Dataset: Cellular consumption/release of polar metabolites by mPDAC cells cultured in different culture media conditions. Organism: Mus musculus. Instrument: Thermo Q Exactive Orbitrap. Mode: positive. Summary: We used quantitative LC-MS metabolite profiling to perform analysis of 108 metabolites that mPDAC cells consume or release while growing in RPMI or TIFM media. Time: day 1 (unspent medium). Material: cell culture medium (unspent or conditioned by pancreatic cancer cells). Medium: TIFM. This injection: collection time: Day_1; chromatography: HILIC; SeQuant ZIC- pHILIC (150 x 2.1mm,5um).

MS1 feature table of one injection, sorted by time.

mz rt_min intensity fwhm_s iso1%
90.458 6.06 1.2e5 13 -
106.000 6.08 1.3e5 13 -
112.087 6.08 1.3e5 5 -
201.160 6.10 4.5e5 20 -
152.048 6.10 3.9e5 162 -
202.100 6.10 3.8e5 14 -
173.137 6.10 2.3e5 13 -
205.904 6.10 2.0e5 15 -
903.636 6.10 1.4e5 9 -
98.828 6.10 1.4e5 17 -
73.610 6.10 1.3e5 25 -
218.123 6.12 2.7e5 14 -
91.113 6.12 2.3e5 17 -
226.181 6.12 2.2e5 15 -
74.210 6.12 1.5e5 19 -
88.810 6.12 1.4e5 13 -
113.827 6.12 9.7e4 12 -
343.190 6.14 1.1e6 14 24
469.438 6.14 5.9e5 14 -
176.066 6.14 3.5e5 13 -
523.466 6.14 2.3e5 11 -
195.088 6.14 1.8e5 17 -
136.077 6.14 1.5e5 8 -
229.200 6.14 1.5e5 11 -
425.302 6.14 1.4e5 15 -
608.132 6.14 1.1e5 8 -
75.805 6.14 1.0e5 6 -
73.918 6.14 8.5e4 9 -
306.182 6.16 1.7e5 14 -
668.701 6.16 1.6e5 8 -
109.254 6.16 1.1e5 8 -
82.647 6.16 9.0e4 7 -
237.197 6.18 4.4e5 132 -
214.100 6.18 2.5e5 14 -
355.165 6.18 2.3e5 18 -
164.092 6.18 2.2e5 15 -
146.060 6.18 2.2e5 15 -
329.143 6.18 2.0e5 8 -
143.082 6.18 2.0e5 20 -
433.242 6.18 2.0e5 22 -
152.074 6.19 2.1e5 17 -
238.181 6.19 1.9e5 16 -
200.165 6.19 1.7e5 14 -
647.460 6.19 1.6e5 18 -
440.386 6.19 1.4e5 12 -
336.327 6.19 1.4e5 15 -
156.077 6.19 1.4e5 11 -
84.064 6.19 1.1e5 7 -
111.505 6.19 1.1e5 13 -
127.087 6.21 2.9e5 25 -
119.072 6.21 1.4e5 13 -
464.250 6.21 1.4e5 9 -
74.217 6.21 1.1e5 6 -
132.092 6.23 5.2e5 14 -
339.346 6.23 5.0e5 243 -
132.127 6.23 3.8e5 12 -
354.337 6.23 2.8e5 8 -
679.293 6.23 2.7e5 6 -
185.093 6.23 2.4e5 20 -
310.311 6.23 2.0e5 21 -
470.441 6.23 2.0e5 13 -
75.032 6.23 2.0e5 19 -
191.104 6.23 1.9e5 12 -
78.099 6.23 1.1e5 11 -
237.137 6.25 3.5e5 24 -
313.177 6.25 2.5e5 20 -
335.021 6.25 2.4e5 8 -
173.137 6.25 2.1e5 7 -
159.573 6.25 2.1e5 7 -
92.425 6.25 1.9e5 6 -
303.229 6.25 1.4e5 14 -
271.368 6.25 1.4e5 6 -
182.104 6.25 1.3e5 6 -
85.029 6.27 6.0e5 4 -
168.139 6.27 2.1e5 18 -
102.091 6.27 1.2e5 6 -
138.043 6.29 5.6e5 7 -
356.260 6.29 2.8e5 7 -
172.054 6.31 6.7e5 21 -
523.457 6.31 2.2e5 7 -
204.092 6.33 5.8e5 7 -
204.105 6.35 6.3e5 7 -
271.361 6.35 2.2e5 27 -
195.122 6.37 2.5e5 33 -
280.166 6.37 2.4e5 27 -
437.022 6.37 1.7e5 28 -
201.665 6.37 1.2e5 19 -
116.064 6.39 9.5e5 6 -
204.102 6.39 5.5e5 15 -
213.154 6.39 4.3e5 11 -
113.241 6.39 1.6e5 17 -
230.140 6.39 1.6e5 15 -
115.988 6.39 1.6e5 5 -
121.251 6.39 1.4e5 15 -
152.033 6.39 1.4e5 9 -
144.102 6.41 9.2e5 25 -
128.954 6.41 2.4e5 14 -
223.158 6.41 2.1e5 28 -
163.080 6.41 1.9e5 8 -
688.080 6.41 1.6e5 13 -
102.385 6.41 1.4e5 8 -
102.092 6.43 4.7e5 17 -
148.097 6.43 3.3e5 13 -
283.123 6.43 2.8e5 28 -
271.390 6.43 2.5e5 8 -
162.113 6.43 2.0e5 11 -
74.225 6.43 2.0e5 9 -
90.092 6.43 1.9e5 26 -
88.810 6.43 1.6e5 5 -
88.785 6.43 1.6e5 11 -
102.889 6.43 1.5e5 14 -
100.112 6.45 4.4e5 14 -
166.090 6.45 2.9e5 12 -
221.041 6.45 2.4e5 12 -
146.713 6.45 2.3e5 13 -
130.087 6.45 1.8e5 13 -
150.113 6.45 1.8e5 13 -
103.144 6.45 1.4e5 12 -
85.185 6.45 1.4e5 6 -
72.699 6.45 1.3e5 22 -
127.073 6.47 8.5e5 13 -
135.067 6.47 5.1e5 12 -
145.050 6.47 5.0e5 14 -
341.046 6.47 3.9e5 12 -
127.087 6.47 3.3e5 7 -
188.466 6.47 2.9e5 8 -
173.137 6.47 2.7e5 10 -
162.562 6.47 2.2e5 15 -
228.196 6.49 9.5e5 272 -
204.093 6.49 7.4e5 12 -
424.050 6.49 6.4e5 7 -
355.369 6.49 4.7e5 75 -
74.235 6.49 1.9e5 8 -
141.040 6.51 8.0e5 25 -
141.114 6.51 7.4e5 248 -
106.087 6.51 2.5e5 44 -
115.996 6.51 1.9e5 7 -
341.039 6.53 3.2e5 12 -
264.963 6.53 2.8e5 14 -
159.516 6.55 9.0e5 18 -
159.458 6.55 3.9e5 18 -
133.099 6.57 9.2e5 17 -
638.076 6.57 8.2e5 17 -
199.181 6.57 4.2e5 26 -
99.056 6.57 4.1e5 106 -
210.080 6.57 3.2e5 27 -
159.518 6.59 9.6e5 17 -
168.776 6.59 4.8e5 18 -
865.329 6.59 4.6e5 30 -
437.020 6.59 3.8e5 23 -
301.949 6.59 3.7e5 20 -
107.608 6.59 3.4e5 8 -
307.045 6.61 8.8e5 19 -
321.203 6.61 8.0e5 17 -
464.227 6.61 5.8e5 9 -
188.445 6.63 8.4e5 12 -
662.517 6.63 7.1e5 12 -
294.448 6.63 6.4e5 19 -
261.044 6.63 5.8e5 11 -
469.814 6.63 5.6e5 14 -
87.100 6.63 5.5e5 19 -
221.040 6.63 5.2e5 15 -
206.237 6.63 4.7e5 7 -
201.666 6.63 4.7e5 12 -
288.193 6.63 4.6e5 8 -
350.413 6.63 4.6e5 19 -
341.006 6.63 4.5e5 7 -
798.699 6.63 4.2e5 11 -
165.625 6.63 3.9e5 13 -
98.817 6.63 3.7e5 14 -
149.337 6.63 3.6e5 12 -
227.562 6.63 3.6e5 14 -
774.355 6.63 3.5e5 6 -
98.002 6.63 3.5e5 24 -
85.202 6.63 3.3e5 8 -
205.904 6.63 3.3e5 31 -
159.462 6.65 7.5e5 11 -
662.497 6.65 6.0e5 12 -
668.150 6.65 5.8e5 8 -
92.482 6.65 5.4e5 15 -
463.948 6.65 5.1e5 9 -
360.174 6.65 5.1e5 17 -
256.782 6.65 4.8e5 18 -
74.852 6.65 4.7e5 7 -
94.785 6.65 4.7e5 15 -
192.273 6.65 4.7e5 17 -
541.364 6.65 4.6e5 19 -
384.582 6.65 4.6e5 27 -
115.618 6.65 4.6e5 7 -
245.196 6.65 4.4e5 26 -
146.713 6.65 4.3e5 15 -
109.809 6.65 4.1e5 20 -
903.636 6.65 3.8e5 13 -
179.951 6.65 3.7e5 7 -
166.977 6.65 3.6e5 6 -
74.222 6.65 3.5e5 6 -
103.912 6.65 3.5e5 7 -
158.611 6.65 3.5e5 13 -
74.219 6.65 3.2e5 11 -
84.881 6.65 3.1e5 13 -
77.766 6.65 2.2e5 18 -
753.779 6.67 6.1e5 13 -
184.731 6.67 5.3e5 17 -
99.431 6.67 5.0e5 15 -
117.452 6.67 4.9e5 11 -
128.710 6.67 4.4e5 17 -
586.854 6.67 4.4e5 18 -
287.220 6.67 4.1e5 26 -
360.178 6.67 3.9e5 9 -
81.562 6.67 3.7e5 21 -
86.420 6.67 3.7e5 17 -
90.042 6.67 3.5e5 13 -
74.226 6.67 3.3e5 9 -
173.116 6.67 3.2e5 24 -
73.611 6.67 3.0e5 23 -
81.207 6.67 3.0e5 18 -
638.098 6.69 9.6e5 11 -
159.580 6.69 7.6e5 12 -
138.043 6.69 7.4e5 17 -
523.466 6.69 7.2e5 9 -
270.086 6.69 6.9e5 7 -
294.444 6.69 5.0e5 25 -
107.608 6.69 4.9e5 18 -
411.562 6.69 4.8e5 19 -
336.085 6.69 4.6e5 25 -
506.434 6.69 4.5e5 9 -
97.533 6.69 4.4e5 18 -
395.814 6.69 4.2e5 15 -
320.608 6.69 4.2e5 14 -
108.151 6.69 4.1e5 13 -
102.889 6.69 3.8e5 19 -
104.427 6.69 3.8e5 25 -
197.555 6.69 3.7e5 20 -
71.804 6.69 3.5e5 17 -
79.115 6.69 3.1e5 13 -
537.171 6.69 3.1e5 11 -
678.291 6.71 8.6e5 26 76
373.062 6.71 5.7e5 17 -
314.147 6.71 4.7e5 10 -
341.049 6.71 4.5e5 14 -
211.764 6.71 4.4e5 19 -
98.952 6.71 3.5e5 19 -
88.810 6.71 3.4e5 17 -
89.217 6.71 3.4e5 21 -
72.399 6.71 3.3e5 15 -
78.099 6.71 2.6e5 13 -
865.303 6.73 6.8e5 21 -
250.889 6.73 4.9e5 25 -
188.463 6.73 4.8e5 7 -
232.648 6.73 4.3e5 24 -
151.058 6.75 6.7e5 7 -
523.457 6.75 3.7e5 7 -
376.140 6.77 3.9e5 11 -
165.114 6.79 3.6e5 12 -
79.029 6.79 3.6e5 10 -
74.097 6.81 6.5e5 85 -
140.037 6.81 4.6e5 8 -
86.060 6.81 4.2e5 7 -
150.050 6.83 4.0e5 7 -
422.128 6.83 3.9e5 11 -
361.147 6.85 4.6e5 12 -
194.023 6.85 1.5e5 13 -
310.311 6.85 1.5e5 69 -
146.981 6.87 5.3e5 129 -
159.092 6.87 4.8e5 5 -
286.098 6.87 3.8e5 12 -
203.184 6.87 3.5e5 61 -
86.060 6.87 3.4e5 62 -
388.191 6.87 3.4e5 13 -
95.342 6.87 2.9e5 5 -
178.073 6.87 2.6e5 7 -
74.024 6.89 1.8e5 7 -
150.067 6.91 6.4e5 14 -
150.078 6.91 4.6e5 8 -
132.081 6.91 3.1e5 6 -
166.087 6.91 2.5e5 30 -
313.177 6.91 2.1e5 85 -
134.031 6.91 1.8e5 7 -
212.085 6.91 1.5e5 11 -
195.088 6.91 1.4e5 11 -
155.740 6.91 8.7e4 12 -
74.229 6.91 7.7e4 11 -
151.058 6.93 9.2e5 15 -
191.085 6.93 4.8e5 15 -
102.055 6.93 2.3e5 12 -
131.163 6.93 2.1e5 16 -
228.036 6.93 1.5e5 8 -
227.080 6.93 1.5e5 13 -
189.068 6.93 1.1e5 11 -
93.019 6.93 8.6e4 10 -
216.135 6.95 2.9e5 14 -
409.188 6.95 2.1e5 12 -
197.019 6.95 1.8e5 10 -
225.124 6.95 1.1e5 7 -
464.213 6.95 1.0e5 8 -
146.060 6.97 7.8e5 19 -
170.061 6.97 3.5e5 16 -
159.523 6.97 1.7e5 7 -
176.129 6.97 1.3e5 8 -
143.073 6.97 1.3e5 14 -
161.066 6.97 1.3e5 31 -
144.077 6.97 1.2e5 8 -
206.227 6.97 1.1e5 6 -
753.804 6.97 1.0e5 10 -
104.107 6.97 9.9e4 17 -
159.092 6.99 8.1e5 13 -
90.092 6.99 6.0e5 13 -
144.081 6.99 5.6e5 17 -
240.143 6.99 3.8e5 73 -
249.062 6.99 3.0e5 15 -
246.124 6.99 2.4e5 14 -
391.285 6.99 2.4e5 67 -
206.095 6.99 2.4e5 13 -
239.107 6.99 2.2e5 17 -
205.106 6.99 1.9e5 8 -
150.054 7.01 5.6e5 8 -
207.105 7.01 2.1e5 14 -
199.108 7.01 2.0e5 19 -
130.065 7.01 1.9e5 14 -
279.160 7.01 9.6e4 35 -
668.143 7.01 7.7e4 5 -
173.117 7.01 7.4e4 32 -
424.364 7.01 6.0e4 34 -
113.108 7.03 1.5e5 18 -
188.062 7.03 1.3e5 6 -
147.064 7.03 1.2e5 17 -
209.154 7.03 8.4e4 17 -
250.989 7.03 8.2e4 22 -
85.261 7.03 5.9e4 8 -
158.611 7.03 5.8e4 18 -
156.102 7.03 5.8e4 12 -
468.390 7.03 5.1e4 12 -
112.051 7.05 7.9e5 5 -
415.212 7.05 2.7e5 53 -
257.170 7.05 1.2e5 28 -
350.327 7.05 7.8e4 22 -
216.124 7.05 7.1e4 16 -
364.343 7.05 6.8e4 10 -
98.002 7.05 5.0e4 16 -
138.055 7.07 1.5e5 26 -
108.069 7.07 5.7e4 36 -
271.387 7.07 5.3e4 6 -
264.160 7.07 4.5e4 23 -
155.155 7.09 2.0e5 19 -
89.071 7.09 8.6e4 30 -
138.043 7.09 5.8e4 8 -
130.062 7.11 9.9e4 17 -
354.337 7.11 6.9e4 35 -
202.108 7.11 6.2e4 29 -
204.087 7.13 6.5e4 25 -
405.201 7.13 6.2e4 30 -
199.170 7.13 5.8e4 25 -
224.288 7.13 5.6e4 7 -
238.156 7.13 5.3e4 10 -
181.134 7.13 4.5e4 10 -
211.764 7.13 4.4e4 14 -
395.816 7.13 4.1e4 13 -
232.648 7.13 3.9e4 14 -
213.160 7.15 7.6e4 8 -
238.200 7.15 7.6e4 25 -
172.153 7.15 7.1e4 25 -
416.216 7.15 6.9e4 25 -
206.095 7.15 6.8e4 14 -
275.278 7.15 6.2e4 8 -
83.171 7.15 5.4e4 7 -
256.176 7.15 5.0e4 10 -
192.160 7.15 4.8e4 8 -
168.077 7.17 3.7e5 53 -
244.105 7.17 2.1e5 8 -
285.120 7.17 8.9e4 14 -
152.094 7.17 8.6e4 25 -
865.320 7.17 7.8e4 17 -
512.175 7.17 6.2e4 8 -
253.124 7.17 5.4e4 12 -
98.819 7.17 4.3e4 10 -
205.085 7.19 4.6e5 17 -
194.103 7.19 1.1e5 13 -
648.463 7.19 7.5e4 18 -
125.091 7.19 5.8e4 8 -
307.102 7.19 5.8e4 13 -
208.134 7.19 5.2e4 10 -
223.665 7.19 4.6e4 14 -
278.212 7.19 4.3e4 7 -
278.249 7.19 3.9e4 18 -
245.199 7.19 3.7e4 8 -
266.076 7.21 1.1e6 17 13
176.094 7.21 5.7e5 18 -
166.108 7.21 5.6e5 23 -
102.128 7.21 1.6e5 19 -
134.064 7.21 8.7e4 22 -
616.177 7.21 4.8e4 8 -
152.032 7.21 4.5e4 10 -
153.078 7.21 4.4e4 12 -
106.981 7.21 4.1e4 11 -
245.091 7.22 3.9e5 13 -
348.067 7.22 3.9e5 16 -
118.083 7.22 2.3e5 8 -
455.182 7.22 1.3e5 14 -
347.071 7.22 1.2e5 10 -
147.077 7.22 1.1e5 35 -
